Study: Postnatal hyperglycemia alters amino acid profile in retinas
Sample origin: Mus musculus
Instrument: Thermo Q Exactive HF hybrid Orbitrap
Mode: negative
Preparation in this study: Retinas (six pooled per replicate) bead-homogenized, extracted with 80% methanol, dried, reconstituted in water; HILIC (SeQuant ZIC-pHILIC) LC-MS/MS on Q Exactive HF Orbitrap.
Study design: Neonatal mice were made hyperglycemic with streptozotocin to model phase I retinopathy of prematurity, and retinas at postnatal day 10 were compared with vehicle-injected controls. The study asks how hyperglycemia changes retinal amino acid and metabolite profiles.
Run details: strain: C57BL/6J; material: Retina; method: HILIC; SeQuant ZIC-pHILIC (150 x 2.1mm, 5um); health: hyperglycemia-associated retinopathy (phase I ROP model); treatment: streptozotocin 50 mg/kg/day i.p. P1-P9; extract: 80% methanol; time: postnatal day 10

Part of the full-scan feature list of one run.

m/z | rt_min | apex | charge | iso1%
161.0822 | 4.64 | 5.4e4 | - | -
161.0459 | 4.64 | 5.0e4 | - | -
184.0620 | 4.64 | 4.8e4 | - | -
210.0777 | 4.64 | 4.2e4 | - | -
119.0602 | 4.64 | 4.1e4 | - | -
185.0824 | 4.64 | 3.3e4 | - | -
135.0301 | 4.64 | 2.9e4 | - | -
188.0933 | 4.64 | 2.8e4 | - | -
158.0713 | 4.64 | 2.4e4 | - | -
174.0220 | 4.73 | 5.8e4 | - | -
203.0487 | 4.73 | 5.6e4 | - | -
124.9902 | 4.75 | 2.2e4 | - | -
248.0784 | 4.79 | 4.7e4 | - | -
131.0339 | 4.79 | 3.1e4 | - | -
237.0912 | 4.79 | 2.7e4 | - | -
150.0341 | 4.79 | 2.1e4 | - | -
210.0070 | 4.82 | 9.6e4 | - | -
176.0377 | 4.82 | 7.9e4 | - | -
99.0076 | 4.84 | 6.2e4 | - | -
167.0565 | 4.84 | 4.8e4 | - | -
162.0042 | 4.84 | 3.2e4 | - | -
147.0302 | 4.84 | 2.1e4 | - | -
218.0485 | 4.84 | 1.9e4 | - | -
113.0344 | 4.86 | 9.2e4 | - | -
106.0198 | 4.86 | 4.6e4 | - | -
144.0655 | 4.88 | 4.8e4 | - | -
306.1554 | 4.91 | 2.8e4 | - | -
173.9565 | 4.91 | 2.5e4 | - | -
298.9132 | 4.91 | 2.4e4 | - | -
154.9462 | 4.99 | 2.8e4 | - | -
232.1184 | 4.99 | 2.8e4 | - | -
168.9984 | 5.02 | 2.0e4 | - | -
180.0326 | 5.06 | 2.8e4 | - | -
146.0600 | 5.08 | 3.7e4 | - | -
143.0353 | 5.08 | 2.0e4 | - | -
151.0059 | 5.11 | 5.9e4 | - | -
142.0498 | 5.11 | 1.9e4 | - | -
137.0345 | 5.13 | 8.8e4 | 1 | 8
94.9626 | 5.13 | 1.9e4 | - | -
171.0666 | 5.15 | 1.6e5 | - | -
134.0348 | 5.15 | 1.3e5 | - | -
147.0665 | 5.15 | 1.2e5 | - | -
149.0457 | 5.15 | 1.1e5 | - | -
111.0552 | 5.15 | 1.1e5 | - | -
198.0776 | 5.15 | 1.0e5 | 1 | 10
90.0086 | 5.15 | 8.7e4 | - | -
82.0286 | 5.15 | 7.6e4 | - | -
106.0201 | 5.15 | 6.2e4 | - | -
165.0771 | 5.15 | 6.1e4 | - | -
243.0994 | 5.15 | 3.3e4 | - | -
173.0460 | 5.15 | 3.1e4 | - | -
135.0301 | 5.15 | 2.6e4 | - | -
107.0151 | 5.15 | 2.2e4 | - | -
123.0300 | 5.15 | 1.9e4 | - | -
152.0454 | 5.18 | 3.3e4 | - | -
119.0351 | 5.18 | 1.9e4 | - | -
362.0662 | 5.20 | 9.6e4 | 1 | 11
204.0327 | 5.20 | 1.9e4 | - | -
85.0283 | 5.22 | 8.6e4 | - | -
189.0884 | 5.22 | 2.5e4 | - | -
177.0217 | 5.25 | 1.5e5 | 1 | 6
249.0488 | 5.25 | 7.7e4 | 1 | 9
263.0437 | 5.25 | 5.2e4 | - | -
289.0415 | 5.25 | 4.4e4 | - | -
290.0627 | 5.27 | 1.3e5 | 1 | 9
210.0434 | 5.27 | 7.2e4 | - | -
311.0494 | 5.27 | 6.1e4 | 1 | 12
455.1419 | 5.27 | 4.5e4 | 1 | 20
158.0270 | 5.27 | 3.0e4 | - | -
271.0568 | 5.27 | 2.1e4 | - | -
121.0283 | 5.30 | 3.3e4 | - | -
229.1438 | 5.42 | 2.8e4 | - | -
114.0674 | 5.42 | 2.2e4 | - | -
206.0096 | 5.44 | 1.2e5 | - | -
249.9998 | 5.44 | 7.5e4 | - | -
271.9820 | 5.44 | 4.8e4 | - | -
184.0619 | 5.47 | 4.1e4 | - | -
185.0824 | 5.47 | 3.2e4 | - | -
114.0548 | 5.47 | 2.2e4 | - | -
106.0206 | 5.49 | 3.5e4 | - | -
135.0300 | 5.49 | 2.4e4 | - | -
167.0162 | 5.51 | 6.0e4 | - | -
111.0403 | 5.51 | 2.8e4 | - | -
172.9934 | 5.51 | 2.6e4 | - | -
355.0249 | 5.53 | 1.3e5 | 1 | 11
252.0873 | 5.53 | 1.2e5 | 1 | 11
339.9828 | 5.53 | 1.2e5 | 1 | 10
311.9744 | 5.53 | 5.3e4 | - | -
333.0429 | 5.53 | 4.5e4 | - | -
340.0341 | 5.53 | 3.4e4 | - | -
292.1399 | 5.53 | 3.2e4 | - | -
424.1029 | 5.53 | 2.9e4 | - | -
289.9925 | 5.53 | 2.5e4 | - | -
250.9951 | 5.53 | 2.4e4 | - | -
300.0268 | 5.53 | 2.4e4 | - | -
377.1056 | 5.53 | 2.1e4 | - | -
112.0158 | 5.53 | 2.0e4 | - | -
227.1395 | 5.53 | 2.0e4 | - | -
460.9893 | 5.53 | 1.8e4 | - | -
151.0114 | 5.55 | 6.0e4 | - | -
